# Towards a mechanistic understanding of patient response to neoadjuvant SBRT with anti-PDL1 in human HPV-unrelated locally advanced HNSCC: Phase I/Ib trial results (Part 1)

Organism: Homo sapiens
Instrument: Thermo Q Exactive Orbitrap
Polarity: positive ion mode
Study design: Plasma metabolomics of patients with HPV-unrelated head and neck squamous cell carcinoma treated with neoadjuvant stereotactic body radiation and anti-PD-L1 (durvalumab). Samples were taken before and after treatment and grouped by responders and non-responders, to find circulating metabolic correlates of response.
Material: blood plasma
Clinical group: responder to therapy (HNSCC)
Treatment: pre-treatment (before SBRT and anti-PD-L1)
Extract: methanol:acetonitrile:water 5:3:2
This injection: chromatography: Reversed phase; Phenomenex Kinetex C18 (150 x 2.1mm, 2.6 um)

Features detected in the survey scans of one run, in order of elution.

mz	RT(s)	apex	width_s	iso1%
243.135	216	2.1e4	4	-
178.080	216	2.0e4	5	-
139.988	216	2.0e4	2	-
178.117	216	2.0e4	17	-
269.211	216	2.0e4	3	-
170.096	216	1.8e4	15	-
102.068	216	1.8e4	6	-
155.101	217	3.5e4	26	-
121.040	217	2.5e4	26	-
139.123	217	1.8e4	4	-
108.081	217	1.7e4	7	-
150.085	218	2.7e4	26	-
114.075	218	2.6e5	27	-
177.077	218	2.3e5	28	-
200.093	218	2.2e5	27	13
202.109	218	2.1e5	26	-
167.093	218	2.0e5	31	-
123.067	218	1.8e5	26	-
82.066	218	1.7e5	28	-
174.090	218	1.5e5	27	-
297.082	218	1.4e5	44	-
445.120	218	1.3e5	36	37
178.085	218	1.3e5	32	-
137.046	218	1.2e5	54	-
105.045	218	1.2e5	7	-
220.119	218	1.0e5	27	-
519.138	218	9.9e4	43	-
205.108	218	9.8e4	10	-
190.071	218	9.6e4	37	-
189.113	218	8.2e4	4	-
73.053	218	8.2e4	28	-
144.065	218	5.7e4	51	-
149.023	218	5.4e4	32	-
138.085	218	5.4e4	28	-
125.084	218	5.3e4	14	-
83.040	218	5.1e4	8	-
111.067	218	5.1e4	10	-
594.157	218	5.1e4	12	-
232.119	218	4.6e4	27	-
109.064	218	4.6e4	9	-
162.077	218	4.6e4	9	-
83.486	218	4.5e4	5	-
229.119	218	4.1e4	13	-
155.081	218	3.5e4	28	-
234.098	218	3.5e4	9	-
668.176	218	3.4e4	31	-
219.107	218	3.4e4	7	-
155.118	218	3.0e4	27	-
257.114	218	3.0e4	33	-
222.098	218	2.9e4	33	-
133.076	218	2.9e4	10	-
198.107	218	2.8e4	36	-
151.087	218	2.7e4	17	-
156.065	218	2.5e4	4	-
138.055	218	2.4e4	36	-
299.079	218	2.3e4	8	-
297.242	218	2.2e4	5	-
241.074	218	2.2e4	4	-
205.096	218	2.1e4	5	-
181.026	218	1.9e4	4	-
72.058	218	1.8e4	2	-
134.071	219	2.9e5	28	-
135.067	219	2.4e5	28	-
136.062	219	2.4e5	53	-
188.093	219	1.2e5	27	-
159.066	219	1.0e5	26	-
173.082	219	9.1e4	13	-
151.074	219	8.7e4	38	-
132.056	219	8.2e4	27	-
133.051	219	7.9e4	28	-
190.109	219	7.9e4	25	-
146.071	219	7.6e4	27	-
121.076	219	7.3e4	28	-
119.061	219	6.6e4	28	-
79.042	219	5.6e4	22	-
186.077	219	4.8e4	20	-
67.030	219	4.4e4	26	-
283.263	219	3.7e4	34	-
66.035	219	3.7e4	27	-
227.104	219	3.6e4	7	-
126.079	219	3.4e4	28	-
118.065	219	3.4e4	12	-
147.079	219	3.0e4	7	-
245.114	219	2.8e4	16	-
176.082	219	2.3e4	13	-
158.071	219	2.1e4	10	-
165.090	220	6.5e4	32	-
355.069	220	6.3e4	35	-
611.167	220	3.1e4	8	-
259.130	220	2.7e4	9	-
75.032	220	2.1e4	5	-
669.174	220	1.6e4	4	-
171.138	220	1.6e4	3	-
84.056	220	2.8e5	13	-
90.056	220	2.7e5	6	-
218.103	220	2.4e5	28	-
142.061	220	2.0e5	9	-
74.048	220	1.9e5	12	-
156.077	220	1.8e5	38	-
140.045	220	1.8e5	9	-
154.061	220	1.3e5	9	-
191.093	220	1.2e5	27	-
181.072	220	1.1e5	9	-
150.090	220	1.0e5	26	-
115.087	220	1.0e5	13	-
180.077	220	9.1e4	27	-
109.040	220	8.3e4	27	-
162.090	220	8.2e4	27	-
180.100	220	8.0e4	9	-
133.061	220	7.8e4	7	-
193.072	220	7.4e4	9	-
128.082	220	7.4e4	13	-
182.092	220	7.3e4	12	-
211.082	220	7.0e4	6	-
463.130	220	7.0e4	39	-
181.108	220	6.9e4	7	-
145.061	220	6.2e4	8	-
117.022	220	6.1e4	9	-
170.056	220	5.8e4	4	-
187.098	220	5.7e4	10	-
139.087	220	5.5e4	33	-
116.082	220	5.3e4	13	-
114.092	220	5.3e4	43	-
101.108	220	4.8e4	13	-
155.093	220	4.5e4	13	-
220.083	220	4.2e4	9	-
167.056	220	4.2e4	10	-
279.159	220	3.9e4	22	-
255.231	220	3.7e4	8	-
447.117	220	3.6e4	27	-
155.069	220	3.5e4	7	-
158.056	220	3.5e4	4	-
106.050	220	3.2e4	6	-
83.037	220	3.2e4	17	-
197.067	220	3.0e4	8	-
192.088	220	2.9e4	13	-
298.082	220	2.7e4	6	-
169.108	220	2.7e4	10	-
158.081	220	2.6e4	24	-
86.072	220	2.6e4	14	-
253.216	220	2.1e4	12	-
256.263	220	2.0e4	9	-
221.139	220	1.9e4	5	-
73.066	220	1.9e4	6	-
167.930	220	1.9e4	6	-
132.066	220	1.8e4	3	-
465.127	220	1.3e4	3	-
180.096	220	2.9e5	28	-
165.077	220	2.9e5	28	9
96.069	220	2.7e5	28	-
107.061	220	2.7e5	14	9
114.067	220	2.6e5	53	-
111.056	220	2.6e5	31	-
126.066	220	2.5e5	27	-
112.051	220	2.4e5	14	-
139.074	220	2.2e5	39	-
112.063	220	2.1e5	32	-
98.048	220	2.1e5	27	-
177.113	220	1.9e5	26	-
147.066	220	1.9e5	26	-
97.040	220	1.9e5	12	-
82.053	220	1.8e5	28	-
127.087	220	1.8e5	28	-
123.079	220	1.4e5	26	-
193.108	220	1.4e5	32	-
92.035	220	1.4e5	2	-
125.082	220	1.3e5	36	-
136.051	220	1.3e5	27	-
127.050	220	1.3e5	29	-
195.088	220	1.1e5	36	-
79.030	220	1.1e5	13	-
168.077	220	1.1e5	28	-
93.045	220	1.0e5	26	-
206.103	220	1.0e5	10	-
172.071	220	9.3e4	4	-
204.088	220	8.8e4	10	-
149.095	220	8.4e4	28	-
156.040	220	8.3e4	6	-
151.061	220	8.0e4	27	-
198.087	220	7.5e4	5	-
117.030	220	7.5e4	12	-
106.040	220	6.9e4	25	-
139.050	220	6.8e4	27	-
116.071	220	6.6e4	38	-
139.061	220	6.5e4	27	-
141.102	220	6.5e4	10	-
157.061	220	6.4e4	29	-
82.042	220	6.3e4	9	-
80.038	220	6.1e4	8	-
131.045	220	5.8e4	4	-
126.030	220	5.5e4	9	-
166.061	220	5.5e4	25	-
128.045	220	5.4e4	5	-
116.058	220	5.2e4	5	-
225.098	220	4.2e4	7	-
169.072	220	3.8e4	9	-
89.071	220	3.7e4	10	-
147.079	220	3.7e4	5	-
114.068	220	3.6e4	26	-
125.035	220	3.6e4	9	-
114.043	220	3.6e4	8	-
70.030	220	3.4e4	12	-
189.077	220	3.3e4	13	-
144.102	220	3.3e4	10	-
86.037	220	3.3e4	9	-
116.046	220	3.3e4	9	-
143.045	220	3.3e4	12	-
216.088	220	3.1e4	28	-
86.084	220	3.1e4	12	-
118.069	220	3.0e4	4	-
178.097	220	2.9e4	24	-
86.024	220	2.7e4	5	-
595.155	220	2.5e4	8	-
247.096	220	2.5e4	11	-
127.074	220	2.5e4	6	-
202.072	220	2.5e4	8	-
269.211	220	2.4e4	5	-
178.072	220	2.3e4	9	-
155.056	220	2.2e4	12	-
92.037	220	2.0e4	6	-
119.048	220	1.8e4	4	-
248.059	220	1.7e4	2	-
213.098	220	1.5e4	3	-
153.090	221	2.1e5	39	-
141.066	221	1.4e5	36	-
176.106	221	1.4e5	27	-
207.088	221	4.8e4	8	-
183.088	221	4.3e4	18	-
142.110	221	3.4e4	25	-
123.043	221	3.2e4	28	-
164.069	221	2.7e4	27	-
595.135	221	2.6e4	12	-
189.101	221	2.5e4	28	-
159.113	221	2.0e4	2	-
106.053	221	2.0e4	8	-
217.096	221	1.9e4	7	-
131.053	221	1.9e4	12	-
356.069	221	1.9e4	7	-
667.176	221	5.2e4	33	-
520.139	221	4.6e4	35	-
164.095	221	3.0e4	25	-
281.165	221	2.0e4	6	-
94.053	222	2.5e5	28	-
128.058	222	7.8e4	9	-
69.054	222	3.8e4	32	-
83.487	222	3.2e4	4	-
476.328	222	2.8e4	3	-
206.067	222	2.2e4	29	-
205.096	222	1.8e4	4	-
80.949	222	2.7e5	9	-
72.082	222	1.2e5	13	-
82.946	222	9.5e4	6	-
96.922	222	4.3e4	8	-
702.212	222	4.0e4	3	-
217.104	222	3.8e4	13	-
121.975	222	3.7e4	6	-
703.213	222	3.0e4	3	-
129.102	222	2.8e4	3	-
108.081	222	2.7e4	2	-
322.077	222	2.6e4	28	-
166.134	222	2.2e4	4	-
118.040	222	2.2e4	4	-
156.113	222	2.1e4	5	-
268.263	222	1.9e4	7	-
84.069	222	1.9e4	3	-
212.093	222	1.7e4	3	-
104.107	222	2.6e5	2	-
112.051	222	1.8e5	3	-
94.066	222	3.9e4	9	-
83.025	222	2.8e4	28	-
121.051	222	2.4e4	35	-
70.041	222	1.9e4	12	-
113.060	223	5.0e4	2	-
85.029	223	2.3e4	3	-
215.128	223	1.7e4	3	-
178.991	223	3.8e4	12	-
158.154	223	2.1e4	5	-
127.123	223	1.4e4	4	-
610.183	224	2.3e4	4	-
199.180	224	1.5e4	4	-
338.341	225	5.1e4	3	-
866.539	226	1.1e4	2	-
840.525	226	2.0e4	3	-
226.951	227	2.4e5	2	-
89.069	227	2.1e5	5	-
158.964	227	1.6e5	2	-
216.923	227	1.3e5	2	-
218.920	227	4.2e4	2	-
135.003	227	3.5e4	2	-
725.556	227	1.8e4	2	-
542.321	227	2.8e5	2	26
192.062	227	1.7e5	2	-
88.113	227	1.3e5	2	-
768.551	227	1.1e5	6	-
173.067	227	8.2e4	1	-
115.557	227	8.0e4	1	-
75.101	227	6.5e4	2	-
122.097	227	6.3e4	2	-
247.166	227	5.8e4	1	-
828.551	227	5.3e4	3	58
118.123	227	5.3e4	1	-
150.128	227	5.1e4	2	-
804.550	227	4.9e4	4	54
770.566	227	4.9e4	2	51
794.566	227	4.9e4	4	62
100.113	227	4.8e4	2	-
194.118	227	4.6e4	1	-
146.117	227	4.4e4	2	-
796.581	227	3.7e4	4	-
742.535	227	3.5e4	2	-
830.564	227	3.3e4	3	-
723.539	227	3.0e4	1	-
754.536	227	2.9e4	2	64
500.274	227	2.8e4	2	-
798.536	227	2.7e4	1	-
249.915	227	2.5e4	1	-
802.534	227	2.0e4	2	-
103.956	227	2.0e5	1	-
130.159	227	1.7e5	2	-
105.954	227	9.0e4	1	-
225.138	227	8.6e4	1	-
185.023	227	7.6e4	1	-
227.154	227	6.8e4	1	-
140.068	227	6.4e4	2	-
113.518	227	6.0e4	2	-
156.042	227	4.4e4	2	-
194.154	227	3.0e4	1	-
558.295	227	2.7e4	2	-
147.076	228	2.6e5	2	-
280.655	228	2.5e5	3	-
94.547	228	2.4e5	2	-
399.769	228	2.4e5	3	47
104.031	228	2.1e5	4	-
224.988	228	2.0e5	9	-
354.932	228	1.8e5	3	-
182.962	228	1.5e5	13	-
102.533	228	1.5e5	3	-
301.168	228	1.3e5	2	-
221.994	228	1.3e5	8	-
124.544	228	1.2e5	3	-
412.777	228	1.2e5	3	-
125.038	228	1.0e5	8	-
123.046	228	9.2e4	3	-
198.010	228	8.9e4	11	-
392.761	228	8.8e4	1	-
288.160	228	8.2e4	1	-
202.509	228	7.8e4	6	-
207.501	228	7.7e4	1	-
82.023	228	7.5e4	8	-
225.987	228	7.1e4	8	-
675.543	229	2.7e5	5	-
732.553	229	2.7e5	5	44
110.522	229	2.7e5	2	-
720.553	229	2.7e5	5	45
180.044	229	2.6e5	8	-
468.308	229	2.4e5	3	-
205.017	229	2.0e5	5	-
780.553	229	2.0e5	6	56
809.587	229	1.9e5	6	-
124.956	229	1.8e5	8	-
756.552	229	1.8e5	5	62
207.017	229	1.4e5	6	-
191.014	229	1.4e5	4	-
784.580	229	1.3e5	6	-
813.684	229	1.2e5	3	-
133.993	229	1.2e5	7	-
811.668	229	1.2e5	3	-
125.000	229	9.4e4	4	-
570.355	229	9.1e4	4	-
108.523	229	9.0e4	7	-
812.614	229	8.7e4	4	-
759.636	229	8.5e4	4	-
87.510	229	7.7e4	7	-
422.761	229	6.7e4	3	-
103.032	229	6.5e4	3	-
138.055	229	2.8e5	1	-
112.021	229	8.7e4	5	-
545.342	229	7.9e4	7	-
731.606	229	6.4e4	4	-
129.524	229	5.8e4	9	-
111.541	229	1.8e5	6	-
785.651	229	1.2e5	5	-
83.040	229	1.0e5	7	-
790.558	229	8.3e4	7	-
650.438	229	7.8e4	5	-
343.787	229	7.2e4	5	-
108.525	229	6.9e4	7	-
342.779	229	6.5e4	4	-
814.687	230	6.7e4	3	-
181.978	230	5.3e4	4	-
166.954	230	5.2e4	4	-
544.339	230	2.9e5	6	-
482.324	230	2.8e5	4	24
181.014	230	2.6e5	7	-
141.983	230	2.0e5	7	-
130.533	230	1.7e5	6	-
704.578	230	1.6e5	4	-
192.022	230	1.3e5	7	-
510.355	230	1.1e5	5	-
676.546	230	1.1e5	4	-
